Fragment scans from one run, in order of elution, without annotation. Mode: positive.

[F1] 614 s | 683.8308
679.4555:100 447.2918:80 505.3348:75 117.0907:66 366.1380:62 438.2887:58 467.3119:58 496.3326:52 267.1758:52 389.2497:51 621.4156:51 305.8728:50 175.1315:49 186.1245:47

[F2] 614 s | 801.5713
799.6198:100 801.5677:71 799.5608:47 798.5963:39 795.5602:37 496.3286:32 496.8226:28 99.0812:27 467.3105:27 117.0916:27 525.3450:25 157.1235:23 737.5069:23 554.3615:22

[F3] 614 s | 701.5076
701.5087:100 419.2533:41 699.4701:32 698.4520:27 698.9572:20 699.9807:15 365.1383:13 327.2334:11 699.4034:10 420.2537:9 698.5566:7 87.0418:5 699.5738:5 228.7629:5

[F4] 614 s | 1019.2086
1019.2083:100 1017.6837:24 1016.2249:13 1016.7332:10 1017.2308:7 1015.7040:5 1015.2119:3 795.5496:3 621.4240:2 87.0440:2 737.5045:2 679.4533:2 447.2949:2 994.6945:2

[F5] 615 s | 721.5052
685.4359:100 721.5031:22 675.4936:14 663.4559:9 676.4920:9 686.4366:8 419.2508:8 607.3887:8 439.2090:5 551.3260:5 495.2628:4 552.3337:3 719.5330:3 117.0904:3

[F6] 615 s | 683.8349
679.4576:100 563.3738:89 663.4517:87 267.1761:81 447.2925:79 389.2483:75 247.8318:72 505.3343:71 117.0901:71 621.4161:63 175.1326:62 438.2868:62 87.0442:61 233.1716:54

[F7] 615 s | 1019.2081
1019.2079:100 1017.6861:21 1016.7313:12 1016.2294:11 1017.2298:7 1015.2014:3 795.5475:3 1015.7041:3 737.5042:2 87.0445:2 853.5820:2 679.4559:2 563.3776:2 621.4177:2

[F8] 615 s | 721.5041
685.4333:100 663.4521:17 721.5037:15 686.4387:10 607.3882:9 439.2026:9 664.4601:9 495.2664:8 551.3260:8 675.4897:6 383.1422:4 608.3867:3 496.2696:3 440.2045:2

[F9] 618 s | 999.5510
337.1038:100 685.4337:18 338.1084:17 686.4382:9 999.5643:2 687.4579:2 339.1079:2 338.0664:1 117.0900:1 340.1177:1

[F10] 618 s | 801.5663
801.5657:100 795.5400:35 679.4584:30 737.5047:29 799.5909:28 467.3081:27 438.2901:27 799.6368:25 262.2512:23 389.2529:23 505.3328:23 117.0888:22 186.1232:22 621.4232:21

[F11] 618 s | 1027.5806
365.1357:100 366.1377:23 685.4384:12 686.4429:7 1025.6530:6 1025.6971:4 367.1450:3 1027.5775:2 1023.7151:2 989.6885:2 365.0511:1 228.0069:1 1024.2068:1 368.1449:1

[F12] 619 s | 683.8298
679.4598:100 447.2911:71 305.8730:67 247.8286:66 117.0904:65 621.4164:64 438.2882:60 99.0799:57 267.1778:57 663.4516:56 505.3321:53 664.4595:49 175.1329:48 563.3746:47

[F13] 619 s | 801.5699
801.5668:100 795.5399:29 737.4959:26 799.9174:24 505.3389:24 409.2654:22 554.3678:20 796.5530:19 447.2897:19 583.3895:18 438.2851:16 679.4574:16 117.0906:16 525.3491:15

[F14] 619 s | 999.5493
337.1037:100 338.1072:20 685.4322:16 686.4365:6 687.4545:3 339.1097:2 996.7550:1 701.5090:1 995.6801:1

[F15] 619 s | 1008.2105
117.0905:100 175.1296:76 737.5040:74 853.5833:73 621.4180:68 233.1721:53 87.0414:52 273.1867:52 447.2925:51 911.6158:46 563.3814:46 795.5448:45 302.2079:44 331.2253:44

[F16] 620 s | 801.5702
801.5726:100 799.9188:21 117.0908:21 175.1311:16 799.5756:15 679.4604:14 186.1228:13 612.4141:13 505.3334:12 467.3120:10 798.6053:10 737.5017:10 389.2516:10 496.3325:10

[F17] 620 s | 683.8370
447.2904:100 679.4586:91 505.3362:79 621.4185:74 563.3756:67 380.2455:63 389.2509:59 117.0912:59 409.2641:57 87.0437:49 99.0791:47 496.3293:46 247.8303:43 267.1771:42

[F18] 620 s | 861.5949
861.5965:100 857.6680:35 859.6105:34 858.6771:26 803.5494:26 803.2277:22 802.8879:21 859.9401:18 859.2781:17 859.6683:15 803.8847:12 858.5837:11 853.5789:10 857.9504:9

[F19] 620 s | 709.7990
365.1363:100 687.1402:63 686.7979:60 687.4685:46 366.1376:30 706.4761:24 706.1451:22 687.8126:20 707.4875:16 705.8077:12 706.8203:11 707.1472:9 706.5669:8 367.1362:7

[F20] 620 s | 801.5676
801.5696:100 795.5487:25 363.9137:20 737.5013:16 799.6161:15 799.5410:13 679.4623:13 799.9202:13 313.1974:13 496.3315:12 796.5585:12 525.3483:12 795.8968:12 325.2200:11

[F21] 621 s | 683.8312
679.4606:100 389.2500:58 247.8304:56 621.4155:54 117.0909:53 438.2928:49 505.3315:45 447.2956:45 563.3726:44 496.3302:43 99.0792:41 175.1335:41 409.2652:40 267.1767:37

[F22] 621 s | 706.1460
365.1349:100 706.1464:71 686.8026:38 687.4719:38 687.1359:32 366.1369:23 687.8083:11 704.4747:10 702.5257:10 704.1589:9 703.5376:9 688.1426:7 703.8142:6 165.0899:4

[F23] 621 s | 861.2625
861.2589:100 857.6666:42 859.6086:28 803.2180:28 858.6736:21 802.8896:19 859.2775:18 803.5533:17 803.9025:10 858.5853:9 117.0889:8 857.5795:7 409.2693:6 525.3537:6

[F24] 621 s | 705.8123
365.1352:100 705.8134:64 686.8049:28 366.1399:27 687.1379:26 687.4715:22 687.8135:9 702.5141:9 703.5408:8 704.1554:8 703.8190:7 367.1382:6 117.0907:5 99.0810:4

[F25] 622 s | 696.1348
693.5657:100 694.5677:48 696.1339:42 692.4594:30 693.4577:24 692.8064:16 117.0889:15 661.4638:13 385.2262:12 693.1279:11 99.0821:11 273.1875:10 621.4159:10 525.3546:10

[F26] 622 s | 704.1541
365.1357:100 702.5264:23 701.5316:21 417.2617:19 366.1366:19 687.1401:16 686.8035:14 99.0812:14 704.1611:12 701.4890:9 418.2636:8 285.8537:7 505.3339:7 677.4465:7

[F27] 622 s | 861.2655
861.2620:100 857.6678:36 858.6707:24 802.8904:24 859.2820:22 859.6084:18 803.2272:17 803.5566:11 859.6749:10 803.8920:8 858.5992:7 175.1355:6 737.5096:5 621.4186:5

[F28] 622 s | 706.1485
365.1357:100 706.1501:83 686.8010:32 687.1354:22 687.4669:22 366.1379:18 703.8245:12 704.1568:10 704.4955:9 687.8047:7 186.1260:7 247.8316:5 703.5260:5 233.1776:4

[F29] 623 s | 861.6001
861.5975:100 857.6649:53 858.6697:43 803.2201:34 859.9429:30 859.6070:27 803.5585:23 803.8889:16 859.6781:15 496.3318:13 802.8821:12 859.2882:11 804.2220:10 795.5471:9

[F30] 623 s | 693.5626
693.5662:100 691.4597:30 691.7975:15 117.0895:10 81.0309:9 409.2721:9 87.0441:7 385.2373:7 115.0736:6 691.5204:6 690.4764:6 175.1290:5 157.1255:5 186.1231:5

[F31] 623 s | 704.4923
365.1356:100 687.1364:15 686.8044:13 701.5281:12 366.1427:11 87.0431:9 417.2571:9 702.4910:9 702.5267:9 505.3385:8 679.4576:7 701.4008:7 687.4758:7 306.2078:7

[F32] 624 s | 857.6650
857.6686:100 803.2243:35 802.8857:31 803.8951:16 854.5889:12 438.2892:11 855.6406:11 803.5544:10 612.4203:9 853.5979:9 283.2616:9 641.4246:9 693.5621:8 525.3432:7

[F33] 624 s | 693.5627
693.5635:100 691.4578:21 690.4435:7 691.7960:6 87.0430:6 302.2100:5 117.0918:5 186.1278:4 295.8546:4 691.1447:4 101.0948:4 690.5491:4 385.2398:3 115.0683:3

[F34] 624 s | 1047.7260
1047.7218:100 1045.2383:26 1044.7302:19 1044.2386:12 1045.7625:8 1018.6937:8 1019.2235:8 87.0431:6 1024.2312:6 1024.1752:5 1019.7119:5 853.5895:4 81.0298:4 1024.6917:4

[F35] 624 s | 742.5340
742.5356:100 686.8045:55 460.2766:42 687.1381:38 739.5109:25 337.1017:19 687.4733:17 461.2806:16 687.8102:14 740.4930:11 739.6140:10 739.8133:10 401.2368:9 739.1925:9

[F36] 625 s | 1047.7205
1047.7178:100 1044.2290:19 1044.7291:19 1045.7480:17 1045.2474:14 1019.1959:12 87.0420:6 1024.6875:5 1018.7334:5 621.4097:5 447.2831:4 1020.2343:3 203.1293:3 1019.7067:3

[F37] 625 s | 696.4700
696.4726:100 693.5645:74 694.5566:27 694.4843:24 694.5938:24 416.3188:23 87.0430:20 175.1329:15 227.8156:14 694.8167:13 693.4832:13 117.0910:11 81.0305:10 387.2351:10

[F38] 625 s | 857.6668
857.6691:100 803.2239:31 802.8859:26 803.8909:15 803.5521:15 117.0898:13 641.4373:11 853.5866:10 854.6376:9 554.3670:8 854.2632:7 438.7904:7 679.4615:7 363.9146:7

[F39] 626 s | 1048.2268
1048.2271:100 1046.7084:86 1045.7559:20 1045.2289:18 1044.7349:16 87.0426:10 1044.2460:10 1046.2455:9 1024.1949:7 1018.7153:7 505.3357:4 679.4548:3 1024.6907:3 203.1330:3

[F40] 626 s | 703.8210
365.1359:100 87.0433:27 117.0907:24 703.8185:21 409.2647:19 389.2449:18 438.2887:17 563.3768:17 679.4595:15 267.1783:14 699.4793:13 701.5235:13 81.0318:13 525.3464:13

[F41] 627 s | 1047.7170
1047.7218:100 1045.2373:17 1044.7264:13 1044.2247:9 1045.7535:8 87.0441:6 117.0894:5 99.0797:4 621.4210:4 1024.1938:3 619.4039:3 854.5836:3 795.5480:2 503.3120:2

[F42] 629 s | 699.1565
696.4695:100 696.1365:95 696.8069:65 697.1384:46 621.4147:46 87.0426:39 117.0907:39 101.0961:36 267.1773:35 447.2958:34 525.3495:33 467.3056:32 563.3732:27 247.8275:26

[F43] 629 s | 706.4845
706.4854:100 365.1355:14 704.4952:7 704.8315:7 117.0905:4 679.4571:4 704.1482:4 87.0442:3 247.8313:3 703.8156:3 438.2913:3 389.2504:3 325.2178:3 525.3495:3

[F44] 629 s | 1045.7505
1045.7512:100 1044.2290:51 737.5080:31 621.4175:28 679.4545:23 1042.7500:23 911.6234:23 969.6927:20 99.0803:20 795.5504:16 505.3344:16 738.5031:15 87.0426:15 912.6388:15

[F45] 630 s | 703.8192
365.1373:100 389.2499:42 679.4632:38 305.8750:38 447.2862:36 99.0798:32 325.2162:32 505.3300:30 703.8231:27 438.2866:27 117.0892:27 467.3116:25 621.4230:25 81.0306:25

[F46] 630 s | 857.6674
857.6700:100 803.2214:24 802.8863:15 117.0914:15 803.5527:15 554.3719:14 855.6080:11 803.8906:9 853.5963:9 525.3555:8 284.2664:7 854.5746:7 438.2903:6 670.4510:6

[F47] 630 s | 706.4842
706.4852:100 704.4990:9 365.1346:8 704.8320:8 679.4561:3 305.8732:3 117.0896:3 525.3511:3 175.1320:2 186.1241:2 157.1210:2 81.0308:2 99.0800:2 87.0438:2

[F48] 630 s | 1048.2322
1048.2290:100 1046.7057:32 1045.7528:11 1045.2567:11 1044.2305:5 1046.2490:5 1044.7389:4 737.5054:3 621.4165:3 679.4674:3 1024.2065:2 99.0791:2 853.5864:2 795.5493:2

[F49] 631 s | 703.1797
365.1353:100 563.3785:62 447.2919:61 621.4177:61 117.0904:59 467.3098:56 496.3283:56 679.4581:55 438.2860:52 505.3326:50 99.0808:49 305.8729:48 389.2504:47 87.0429:45

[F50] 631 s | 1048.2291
1048.2303:100 1046.7052:24 1045.7528:18 1045.2444:15 1046.2494:10 1044.7288:6 1044.2360:4 621.4193:3 737.5064:3 87.0441:3 911.6373:2 853.5919:2 505.3317:2 795.5359:2

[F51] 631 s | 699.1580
117.0899:100 505.3351:98 389.2510:88 679.4586:86 563.3743:83 621.4151:78 438.2867:71 447.2950:71 467.3075:70 267.1771:69 496.3301:67 247.8280:53 467.8113:51 696.4710:51

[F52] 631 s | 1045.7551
1045.7495:100 1044.2239:29 621.4178:28 795.5439:26 911.6259:21 679.4591:21 737.5021:19 853.5958:15 87.0426:14 563.3845:13 447.2895:10 505.3353:10 117.0906:10 1023.6906:10

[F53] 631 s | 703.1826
447.2928:100 365.1328:96 679.4645:93 621.4156:91 505.3358:89 117.0915:87 467.3102:81 99.0799:81 496.3315:78 438.2895:72 215.1439:71 409.2646:67 247.8298:67 467.8126:66

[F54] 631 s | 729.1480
706.8196:100 706.4844:84 685.4355:81 706.1516:80 727.4761:50 707.1537:36 725.5897:35 686.4359:25 726.5881:22 725.8219:19 725.5038:18 727.5776:14 725.1631:14 707.4962:12

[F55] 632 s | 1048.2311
1048.2313:100 1045.7549:16 1045.2555:13 1046.7087:13 1046.2535:10 1044.7327:4 1044.2355:3 679.4620:2 737.4988:2 563.3784:2 621.4142:2 911.6241:2 853.5931:2 505.3351:2

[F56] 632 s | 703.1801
447.2931:100 365.1370:98 679.4601:90 389.2497:83 505.3328:82 247.8305:71 621.4186:69 233.1744:69 117.0908:66 467.3109:61 267.1767:59 99.0806:59 438.2902:58 525.3531:56

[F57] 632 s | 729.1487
706.1494:100 706.4843:100 706.8198:83 685.4355:55 727.4721:29 707.1453:27 725.5835:24 686.4363:24 725.4891:23 726.5917:18 707.4841:17 727.5824:16 725.8257:14 726.5054:12

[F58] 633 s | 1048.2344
1048.2317:100 1045.7542:17 1045.2526:13 1046.7075:10 1046.2535:9 1044.7258:3 853.5820:2 737.5067:2 679.4651:2 505.3339:2 1044.2257:2 621.4188:2 911.6300:2 795.5371:2

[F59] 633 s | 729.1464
706.4881:100 706.1511:82 706.8223:61 685.4355:42 727.4773:40 707.1487:40 725.4894:23 725.8273:23 726.5911:19 686.4413:18 725.5851:13 727.6105:11 705.8119:8 705.4661:6

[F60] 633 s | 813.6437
813.6443:100 809.5323:4 810.8920:4 87.0458:4 811.6000:4 812.0533:4 531.4089:4 810.6968:3 810.6575:3 438.2870:2 594.0822:2 284.2633:2 811.0589:2 359.2410:2

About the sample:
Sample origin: Homo sapiens
MS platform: maXis
Preparation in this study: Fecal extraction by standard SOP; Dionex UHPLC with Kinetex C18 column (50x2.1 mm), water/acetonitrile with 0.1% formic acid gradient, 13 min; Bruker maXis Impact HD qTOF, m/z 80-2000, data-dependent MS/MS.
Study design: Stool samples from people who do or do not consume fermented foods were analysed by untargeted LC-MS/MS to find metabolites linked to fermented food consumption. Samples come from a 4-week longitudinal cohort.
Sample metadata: material: feces
Study: Danone fermentation study
